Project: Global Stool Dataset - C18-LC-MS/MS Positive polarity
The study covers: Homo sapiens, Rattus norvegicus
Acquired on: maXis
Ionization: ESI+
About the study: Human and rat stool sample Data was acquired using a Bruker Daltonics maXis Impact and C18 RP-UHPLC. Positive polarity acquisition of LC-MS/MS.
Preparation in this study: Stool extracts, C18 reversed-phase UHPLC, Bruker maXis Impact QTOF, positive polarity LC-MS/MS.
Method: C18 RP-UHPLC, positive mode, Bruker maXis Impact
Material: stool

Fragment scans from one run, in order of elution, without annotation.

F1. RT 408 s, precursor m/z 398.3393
mz  Abund
105.0684  390
107.0830  507
135.1148  480
137.0889  333
145.1003  384
147.1172  537
159.1152  618
161.0936  357
161.1583  303
163.1116  309
171.1155  345
175.1512  318
180.1013  399
184.0777  378
185.1297  327
187.1477  390
197.1320  342
253.1952  327
263.1767  360
297.2308  339
379.2936  336
398.3395  10000

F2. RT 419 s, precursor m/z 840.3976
mz  Abund
166.0841  878
182.0618  5430
183.0653  759
184.0576  770
200.0717  2396
253.1333  9414
254.1364  1534
256.1362  10000
257.1382  2031
258.1283  1370
293.1809  839
295.1437  1215
301.1605  753
303.1701  1187
345.1433  3030
356.2699  713
357.2761  1232
503.3421  987
585.2670  6387
586.2717  2847
587.2712  810
840.3935  1517

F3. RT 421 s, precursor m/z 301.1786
mz  Abund
105.0719  1439
107.0878  1536
109.1032  2053
119.0846  1919
120.0814  1324
137.0968  2534
149.0815  1324
149.0982  2859
163.1518  1362
165.0907  10000
177.0915  1785
180.1003  5508
189.0941  2629
190.1025  1881
193.1131  1362
199.1100  1401
203.1048  2515
211.1434  1996
219.1110  1382
225.1365  1919
226.1334  2112
242.1544  1344

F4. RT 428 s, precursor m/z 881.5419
mz  Abund
155.0666  493
173.1310  430
180.1035  512
181.0589  489
241.1916  532
319.2369  762
339.2661  833
340.2724  446
353.2441  442
355.2611  10000
356.2655  2537
356.3297  493
357.2771  8730
358.2807  2581
359.2872  606
373.2726  8833
374.2766  2408
375.2885  958
389.2645  473
397.2722  457
408.1487  524
443.1906  422

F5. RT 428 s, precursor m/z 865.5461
mz  Abund
221.1501  386
229.1977  384
247.1681  435
263.1973  319
321.2525  401
339.2668  1183
340.2653  422
355.2612  1006
356.2632  310
357.2769  10000
358.2799  3235
359.2865  304
370.2114  334
373.2729  560
375.2824  472
389.2710  595
392.1853  323
397.2662  819
398.2747  327

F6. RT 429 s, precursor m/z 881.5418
mz  Abund
147.1182  781
167.0673  796
189.1635  963
195.1385  781
201.1652  978
261.1824  811
309.2513  826
337.2506  796
339.2695  1539
340.2719  1145
355.2612  10000
356.2648  1782
357.2766  9536
357.3435  1046
358.2789  2888
359.2859  970
370.2039  1334
373.2722  9976
374.2755  3958
375.2880  948
391.2842  1910
592.3200  804

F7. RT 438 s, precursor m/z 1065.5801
mz  Abund
180.1010  1725
303.1696  10000
304.1729  2092
468.2465  1647
469.2504  525
593.3318  2759
594.3353  1039

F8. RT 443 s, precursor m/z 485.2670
mz  Abund
103.0392  419
135.1173  307
162.1114  10000
163.1158  1064
324.1606  514
342.1700  341
426.1928  1218

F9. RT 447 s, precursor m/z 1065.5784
mz  Abund
180.1013  1938
303.1695  10000
304.1730  2076
305.1814  505
468.2488  1450
469.2497  401
593.3311  2474
594.3350  1169
595.3458  523
615.3143  316

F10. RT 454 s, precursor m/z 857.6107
mz  Abund
213.1663  986
225.1126  937
259.1503  970
299.1349  1356
327.2701  1389
337.2504  1249
355.2636  6211
356.2662  1429
357.2738  1109
371.2542  1528
373.2737  6426
374.2753  2194
389.2658  1652
391.2025  994
391.2820  5513
392.2907  1766
393.2858  863
413.3047  10000
414.3068  3779
419.2139  1208
431.3138  9937
432.3164  3386

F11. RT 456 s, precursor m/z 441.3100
mz  Abund
107.0858  1355
110.0703  928
113.0575  1149
121.0995  1265
131.0832  903
135.1149  1010
147.1153  821
149.0938  1002
150.1347  944
159.1160  1068
165.0895  1010
165.1249  928
167.1051  1051
175.1517  854
177.1645  985
185.1152  813
193.1228  862
201.1187  895
299.2021  1289
423.3026  1289
424.2995  1404
441.3103  10000

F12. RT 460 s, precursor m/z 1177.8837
mz  Abund
243.2095  317
339.2675  1139
357.2812  10000
357.8974  333
358.2822  5986
359.2844  613
375.2899  5566
376.2923  1482
749.5696  306

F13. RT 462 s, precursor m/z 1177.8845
mz  Abund
339.2674  657
357.2799  10000
358.2818  3269
359.2841  345
375.2891  3240
376.2917  801

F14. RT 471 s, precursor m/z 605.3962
mz  Abund
145.1008  690
215.1792  997
309.2570  3730
310.2613  743
337.2506  1279
355.2626  3501
356.2649  1516
373.2722  2092
392.2455  6699
392.7490  4419
393.2499  936
401.2515  10000
401.7534  4766
402.2555  1360
410.2571  4133
410.7588  2969
411.2210  1121
411.2561  792
429.2296  1390
447.2403  2229
448.2451  895
465.2540  815

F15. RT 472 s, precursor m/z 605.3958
mz  Abund
180.1021  1221
299.1368  984
309.2566  3652
310.2593  1377
337.2489  1478
355.2609  4607
356.2654  1748
357.2792  832
373.2708  2352
392.2467  6743
392.7471  3589
393.2458  1418
401.2509  10000
401.7516  6919
402.2547  2483
410.2556  4895
410.7595  2242
411.2155  1102
429.2279  2517
447.2406  2466
465.2510  1111
605.3920  1676

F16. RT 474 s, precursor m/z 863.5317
mz  Abund
206.0795  609
309.2568  3860
310.2597  837
319.1649  336
337.2491  1592
338.2557  344
355.2617  6670
356.2652  1610
357.2755  2100
358.2805  354
371.2547  409
373.2722  10000
374.2745  2515
375.2809  487
391.2828  7056
392.2863  2118
413.2640  1102
414.2686  431
450.2575  562
471.3076  583
473.2840  702
475.2977  403

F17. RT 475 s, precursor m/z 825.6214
mz  Abund
193.1175  653
213.1613  597
215.1757  521
309.2565  5449
310.2589  1503
319.2365  538
337.2487  2032
355.2619  9883
356.2657  2189
357.2741  959
363.3009  524
371.2575  1805
372.2624  894
373.2722  10000
374.2781  3394
389.2661  576
391.2837  4172
392.2849  1803
399.3210  1794
401.3377  856
417.3344  1080
441.2249  609

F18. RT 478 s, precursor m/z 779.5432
mz  Abund
145.1007  450
147.1151  605
245.1528  366
309.2570  4949
310.2602  1072
325.2519  3887
326.2548  1013
327.2642  389
335.2363  398
337.2513  1637
338.2549  479
353.2464  1497
354.2493  507
355.2620  7964
356.2657  1619
371.2576  10000
372.2601  3096
373.2728  8496
374.2756  2056
389.2679  1476
391.2827  3408
392.2865  869

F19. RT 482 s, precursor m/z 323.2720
mz  Abund
107.0854  1704
109.1051  1154
119.0815  1504
121.1038  1383
126.1008  1020
131.0829  1262
134.1032  1074
135.1152  1262
137.0572  1276
145.1052  1047
165.0896  10000
165.1698  993
173.1301  1571
175.1474  1504
176.0681  1074
180.1014  1410
187.1417  1812
189.0938  1114
201.2200  1074
205.1214  1302
229.1949  1020
323.2705  2617

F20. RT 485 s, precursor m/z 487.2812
mz  Abund
100.0762  322
103.0397  320
162.1120  10000
163.1148  1080
326.1783  849
428.2072  1147
429.2133  496

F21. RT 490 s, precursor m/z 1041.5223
mz  Abund
241.1313  397
253.1323  10000
254.1366  2277
345.1438  4177
346.1467  1725
585.2687  9146
586.2717  3708
587.2703  612

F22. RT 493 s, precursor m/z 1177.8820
mz  Abund
339.2663  324
357.2783  10000
358.2814  2313
359.2835  331
375.2885  1232

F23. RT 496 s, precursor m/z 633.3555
mz  Abund
93.0672  1068
113.9674  924
117.0673  1412
119.0856  1008
129.0655  1185
130.0531  933
130.0859  2421
133.1013  958
144.1012  1068
148.0957  1135
163.1071  1285
175.1490  1059
177.1601  966
183.0616  1218
187.1476  924
193.9164  1084
274.1112  1285
411.2056  1068
411.2511  1722
613.3583  1320
631.3646  924
633.3531  10000

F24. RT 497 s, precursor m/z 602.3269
mz  Abund
140.0669  999
152.0695  1081
155.0873  762
170.0762  1207
188.0902  2925
206.1001  1096
211.1403  1236
220.0334  1073
287.0981  777
288.2907  1355
289.2914  755
294.0751  895
299.2563  10000
300.2598  1147
301.2559  792
335.2159  1140
500.2704  1503
518.2846  4041
519.2874  903
566.2920  814
584.3317  903
600.3427  895

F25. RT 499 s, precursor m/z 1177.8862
mz  Abund
339.2682  1963
340.2710  438
357.2823  10000
357.8995  484
358.2835  8247
359.2851  1025
375.2903  6182
376.2928  1510
393.2996  604
767.5816  751
768.5836  370
785.5952  2971
786.5974  2469
787.5984  569

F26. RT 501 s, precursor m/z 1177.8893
mz  Abund
189.1625  302
195.1373  511
215.1789  447
229.1941  340
243.2101  544
321.2570  592
339.2681  3838
340.2710  858
357.2826  10000
357.9028  1216
358.2839  9297
359.2847  1735
375.2906  8330
376.2925  2673
377.2953  352
393.2994  1113
767.5815  1426
768.5831  771
785.5942  3625
786.5974  3142
787.5975  1104

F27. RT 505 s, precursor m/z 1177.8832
mz  Abund
339.2676  898
357.2804  10000
358.2820  4243
359.2842  499
375.2888  2573
376.2914  593
785.5912  1595
786.5936  652

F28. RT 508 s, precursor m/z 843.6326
mz  Abund
355.2633  336
357.2773  1412
358.2800  442
365.3195  345
379.2977  359
383.3302  443
395.2929  388
397.3094  10000
398.3124  2969
413.3034  465
415.3196  5454
416.3222  1700

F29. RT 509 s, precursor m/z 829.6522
mz  Abund
203.1770  668
215.1805  893
227.1783  630
255.2101  695
257.2250  690
299.2570  4670
300.2585  840
357.2775  6265
358.2777  970
365.3182  9380
366.3224  3564
379.2208  734
383.3288  10000
384.3334  2075
385.3076  739
399.3242  623
401.3389  6836
402.3411  2135
419.3492  891
422.2675  1510
440.2744  3647
441.2857  721

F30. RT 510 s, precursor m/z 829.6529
mz  Abund
229.1929  784
299.2563  3064
355.2633  1046
357.2769  5518
358.2794  1310
365.3181  6587
366.3203  2417
367.2968  991
381.3134  1414
383.3285  10000
384.3327  2603
385.3326  846
397.3115  815
399.3238  1527
400.3221  804
401.3415  5273
402.3444  1675
417.3318  880
419.3473  1149
422.2653  1128
440.2747  3284
441.2881  684

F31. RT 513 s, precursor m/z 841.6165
mz  Abund
213.1619  531
227.1813  310
287.1997  320
289.2135  360
355.2629  518
356.2650  378
357.2746  435
379.2932  417
395.2942  737
397.3076  10000
398.3121  2396
399.3139  609
400.3270  357
413.3027  1296
414.3069  627
415.3195  5566
416.3228  1460
417.3252  491
449.2852  1112
450.2878  386

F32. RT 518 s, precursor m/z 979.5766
mz  Abund
199.0960  839
397.3112  1276
415.3174  1241
477.3054  1338
521.2994  1023
529.3473  1110
546.3204  1049
548.2891  1110
548.3362  2159
564.3322  5684
564.4516  909
565.3322  1661
566.3455  4153
567.3448  1853
591.3207  1110
671.3915  1495
673.4183  1066
689.4161  10000
690.4128  4387
691.4264  3259
692.4318  1626
855.4977  953

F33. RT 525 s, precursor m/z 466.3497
mz  Abund
107.0841  2343
109.1009  3896
117.0723  2747
133.1033  2747
135.0766  2162
135.1186  3987
137.1311  2319
143.0818  2252
149.1273  2297
151.0750  2274
161.1316  2297
175.1458  2274
187.1469  2095
201.1649  3875
203.1769  3108
215.1789  2590
231.1382  2297
243.2180  2207
259.2383  2365
279.1621  2185
368.3376  2793
466.3486  10000

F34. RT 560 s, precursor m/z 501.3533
mz  Abund
107.0863  657
109.0983  487
139.1684  392
143.0858  411
151.0715  558
174.0250  369
176.1528  411
189.1616  364
195.1317  454
199.1006  449
202.0163  931
205.1590  851
217.1036  364
262.1655  374
264.2680  601
277.1495  411
335.1948  586
469.0417  369
482.3158  425
499.3046  425
499.3732  2029
501.3549  10000

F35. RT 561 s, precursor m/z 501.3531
mz  Abund
97.1026  298
135.1146  351
149.1301  530
167.1242  460
169.1031  365
179.0642  309
184.1163  295
202.0175  298
213.0109  382
221.1532  326
223.1649  389
247.1523  330
264.2644  442
301.1529  330
310.3143  270
327.2646  319
349.1788  365
353.2404  351
467.3121  396
499.2978  288
499.3702  964
501.3551  10000

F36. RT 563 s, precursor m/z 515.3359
mz  Abund
95.0878  2052
109.1025  1455
129.0760  1624
142.1245  1362
146.0854  1810
175.1454  1399
179.1040  2070
203.1416  2629
215.1106  1473
241.1505  1772
267.0903  1343
289.1601  1735
321.2422  1885
339.2731  1716
392.7703  1362
443.3087  1473
495.2973  1437
497.3276  2947
512.2274  1885
513.3138  4758
513.3599  3247
515.3318  10000

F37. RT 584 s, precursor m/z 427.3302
mz  Abund
95.0625  615
95.0864  871
135.1194  811
143.1023  760
145.1378  606
159.1154  1127
160.1239  828
161.1306  632
166.0986  623
173.1328  623
203.1812  803
215.1802  811
217.1999  598
239.9540  674
259.2063  717
268.1369  598
299.2563  674
347.6792  623
354.2729  666
359.2525  606
411.3567  803
427.3298  10000

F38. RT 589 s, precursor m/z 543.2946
mz  Abund
147.1123  696
158.0921  715
161.1407  734
164.0721  687
165.0926  1306
173.1292  696
180.1019  6284
181.1013  1354
183.1190  1201
223.1695  782
225.1002  1306
239.1185  2554
251.1169  1324
253.1312  10000
254.1361  2859
303.1671  1621
359.2448  715
415.2577  791
418.2050  4070
419.2142  1411
433.3102  715
507.3265  801

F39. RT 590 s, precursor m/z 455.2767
mz  Abund
93.0731  424
109.1012  566
119.0833  560
130.0737  391
135.1141  396
146.0337  657
158.0622  453
169.1077  424
180.0922  391
191.1033  413
237.1831  458
269.1862  385
282.2790  1177
294.2523  419
311.1444  413
313.1488  424
314.2480  391
354.1772  385
411.2976  589
413.3682  424
437.2701  600
455.2746  10000

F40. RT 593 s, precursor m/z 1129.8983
mz  Abund
323.2722  421
341.2837  1227
342.2868  311
359.2953  10000
360.2977  2520
361.3002  309

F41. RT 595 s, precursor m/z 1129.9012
mz  Abund
135.1163  313
149.1321  592
163.1476  447
169.1216  447
177.1632  482
191.1789  354
195.1373  651
209.1532  460
223.1683  430
237.1850  327
245.2254  413
249.1846  480
263.2002  534
323.2729  813
341.2838  2498
342.2864  634
359.2969  10000
360.2981  4775
361.3003  546

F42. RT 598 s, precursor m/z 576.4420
mz  Abund
121.1005  366
149.0223  2181
149.1337  352
150.0982  390
161.0928  338
161.1306  397
163.1454  424
164.1090  414
175.1477  403
195.1399  369
197.1264  544
249.1820  359
277.2089  448
279.1588  369
301.1390  10000
302.1425  804
319.1479  499
359.2949  1111
381.2756  588
399.2862  1132
573.3761  428
574.4788  475

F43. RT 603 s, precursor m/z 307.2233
mz  Abund
113.0575  892
117.0702  917
139.0019  1331
140.0279  1072
147.1130  1137
152.1508  801
156.0096  775
163.0219  1008
167.0324  788
176.1553  840
185.1338  814
190.0916  956
196.0990  995
232.1425  827
244.8717  788
258.1514  905
265.0927  982
273.0843  801
287.1892  917
288.2479  801
304.2923  1072
305.3022  10000

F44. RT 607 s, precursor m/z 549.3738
mz  Abund
105.0690  5103
131.0838  4441
139.0747  3030
140.0678  3362
151.1142  3694
161.1324  7261
187.1463  3569
203.1438  4524
247.2051  4067
251.1764  3694
261.2234  3279
263.1626  3113
264.1584  3196
305.2368  3901
341.2458  3113
343.2757  3196
375.3162  3154
394.1304  3154
449.2583  3694
487.2834  3279
547.3552  6392
549.3743  10000

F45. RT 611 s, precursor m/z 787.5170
mz  Abund
217.1971  1912
228.1622  1692
299.1337  2241
299.1759  1560
321.2623  1538
338.2378  1516
349.1971  1516
398.2710  1560
409.1154  2263
413.2390  5537
415.2959  2681
419.3141  1516
429.2261  1516
431.2437  3977
444.1919  1648
447.2105  2175
448.6816  1604
449.2578  8086
450.2568  3560
467.3127  1978
471.3476  1868
787.5150  10000

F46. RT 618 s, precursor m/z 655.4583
mz  Abund
335.1765  562
336.1808  525
337.1818  7114
338.1854  1625
339.1837  556
353.1951  502
354.1950  346
355.1920  10000
356.1941  2126
357.1956  385
373.2010  404
655.4578  572

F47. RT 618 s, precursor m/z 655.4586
mz  Abund
299.1172  311
335.1732  491
336.1801  317
337.1818  6572
338.1854  1637
339.1862  542
353.1949  603
355.1924  10000
356.1956  2067
357.1942  423
373.1995  545
637.4507  303
655.4579  602

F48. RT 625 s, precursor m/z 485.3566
mz  Abund
109.1067  981
131.0504  815
135.1172  955
145.1032  1044
149.1344  1516
162.1442  879
163.1477  815
171.1095  815
181.0672  828
197.1360  879
221.1344  866
227.1455  930
232.1760  866
237.0259  828
255.0694  815
339.2209  1185
356.3315  815
370.3230  828
405.2211  828
419.2368  815
443.3126  1146
485.3574  10000

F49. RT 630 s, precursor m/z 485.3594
mz  Abund
107.0856  914
119.0855  601
169.1030  837
202.1719  618
203.1538  651
227.0588  575
228.1263  575
229.9915  567
235.2361  592
300.1744  668
305.2126  660
305.2397  609
309.6913  710
313.1745  567
319.2210  643
321.2750  1015
347.2648  897
395.2574  694
443.3130  795
482.3786  872
483.3144  846
485.3567  10000

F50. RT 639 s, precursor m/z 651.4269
mz  Abund
215.0545  355
271.0842  352
321.2381  549
350.2672  340
351.1637  658
353.1771  4004
354.1797  545
355.1790  627
369.1849  668
370.1888  538
371.1874  10000
372.1897  2396
373.1879  1432
389.1985  355
391.1982  379
651.4270  1047

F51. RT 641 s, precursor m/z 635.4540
mz  Abund
76.0707  578
189.1611  657
200.9893  626
242.1826  634
321.2389  5264
322.2435  1212
335.1272  911
337.2091  5337
338.2057  1718
339.2015  1172
339.2425  815
355.2136  10000
356.2159  2549
357.2175  713
371.1859  610
372.2005  665
373.2246  6230
374.2315  1615
375.2187  831
457.0103  744
463.3894  602
635.4540  3904

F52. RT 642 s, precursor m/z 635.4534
mz  Abund
186.0764  558
247.2354  698
321.2384  6479
322.2390  1521
334.2208  566
335.2146  580
337.2044  3401
337.2887  742
338.2092  1830
338.2745  728
339.1966  1043
353.1709  764
355.2138  10000
356.2193  1396
369.1191  580
373.2244  3101
374.2295  919
403.3308  602
483.4648  654
594.3147  602
633.4161  602
635.4548  3542

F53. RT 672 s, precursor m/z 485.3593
mz  Abund
64.0495  1124
109.0984  1124
119.0867  1073
136.1183  1210
147.1185  2642
149.0579  1073
154.1336  1107
159.0786  1124
225.1518  1107
242.0528  1107
244.1696  1193
251.2036  1090
264.2134  1210
275.1579  1141
306.1788  1244
321.2784  1141
363.2616  1107
369.2300  1124
456.8236  1090
483.3232  2249
483.3845  1704
485.3599  10000

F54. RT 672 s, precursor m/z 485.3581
mz  Abund
121.0610  1040
132.9917  1055
135.1182  1575
149.0020  1174
157.1015  1382
165.1011  1025
173.1320  1159
175.1096  1278
187.1511  1278
203.1678  1159
299.9912  1174
303.1793  1055
311.3022  1055
332.2292  1159
335.1812  1055
341.7563  1204
467.8800  1129
482.3942  1144
483.3073  1263
483.3465  1204
483.3832  1382
485.3584  10000

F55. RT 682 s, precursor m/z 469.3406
mz  Abund
111.0755  678
121.1507  744
139.9575  744
140.0651  1455
141.0909  711
151.0862  875
190.1302  722
195.1234  766
212.0546  897
230.9419  886
257.1945  766
273.1831  678
279.1786  831
325.2521  744
351.1538  755
423.3371  755
427.3453  788
437.3358  875
451.3319  1554
452.3241  1039
467.3093  722
469.3401  10000

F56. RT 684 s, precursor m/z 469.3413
mz  Abund
96.0711  760
111.0440  736
121.0610  748
133.0651  784
136.0742  736
137.0684  844
140.0707  1278
161.1333  796
191.1401  760
203.0234  856
217.1561  724
223.2113  917
233.1523  724
235.9469  917
286.2740  748
287.2164  748
313.0548  820
355.2630  893
402.0902  772
420.9520  1086
425.2287  869
469.3411  10000

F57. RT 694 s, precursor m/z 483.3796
mz  Abund
147.1180  1093
186.1278  1183
191.0330  1344
193.1018  1416
195.1342  1255
199.0048  1451
203.0292  2007
203.9989  1093
234.1885  1111
243.2372  1290
305.2439  1272
315.2322  1219
321.0964  1165
321.2783  2688
339.1788  1165
359.1363  1165
367.2067  1147
384.2528  1326
401.2060  1595
481.2835  1326
481.3734  1237
483.3783  10000

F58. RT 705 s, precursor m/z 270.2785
mz  Abund
97.0672  798
105.0681  1263
117.1110  864
119.0833  811
131.0890  1383
135.0759  825
145.1006  1329
149.0941  1755
151.1496  784
157.0991  1370
158.1537  1064
159.1144  1024
163.1111  1223
175.1120  798
177.1564  891
187.1435  798
201.1631  1250
209.1036  905
212.1209  970
227.1154  864
237.1206  825
270.2776  10000

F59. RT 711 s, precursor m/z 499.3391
mz  Abund
111.1133  363
131.0846  424
133.0629  430
143.0027  388
145.0998  406
161.1158  479
179.1121  388
182.0101  454
218.0564  376
229.0219  370
295.1876  436
338.2169  466
348.0321  406
355.2670  406
374.1929  430
464.3787  381
466.3254  370
481.3303  624
483.3371  563
487.7578  436
497.4162  545
499.3377  10000

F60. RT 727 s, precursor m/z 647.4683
mz  Abund
121.0983  735
170.9968  713
173.0224  746
207.1683  713
229.0611  724
272.9534  824
282.9544  969
291.1208  735
314.0829  735
319.2223  847
320.2993  858
327.2352  1169
331.1787  1080
332.2651  713
339.2848  958
347.1984  1069
411.2021  768
470.1278  746
496.2806  713
586.9965  724
637.0909  735
647.4680  10000

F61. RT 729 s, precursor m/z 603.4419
mz  Abund
95.0802  1206
140.0677  9805
141.0693  2058
144.0864  1077
154.0868  1093
164.9967  1141
171.1190  1125
188.0448  1110
188.8771  1061
228.1234  1077
274.1745  1029
313.0481  1045
322.2446  1110
327.2345  1061
338.0482  1222
340.1602  1077
376.2569  1125
431.3776  1174
530.6057  1431
543.1745  1045
601.4166  1158
603.4424  10000

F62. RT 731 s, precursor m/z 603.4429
mz  Abund
124.0073  1162
131.0528  1091
131.0801  1127
140.0716  2869
175.1493  1409
180.1084  1390
181.0406  1250
203.8855  1302
265.1384  1091
282.2693  1144
284.8166  2042
315.1263  1426
327.2289  2025
344.1899  1478
353.1646  1109
389.2605  1091
437.2072  1197
440.9809  1215
538.8054  1267
569.4457  1127
601.3990  1302
603.4445  10000

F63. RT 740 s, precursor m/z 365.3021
mz  Abund
95.0839  1152
105.0283  1190
109.1087  1516
125.1297  1190
131.0891  1362
133.0995  1285
162.1315  1285
167.0120  1536
184.9798  1171
189.1283  1190
198.1028  1171
198.9739  1209
201.1697  1171
241.1813  1229
257.1912  1305
257.2326  1190
273.8799  1248
288.2718  1267
295.1464  1285
327.2248  2842
363.1515  1267
365.2993  10000
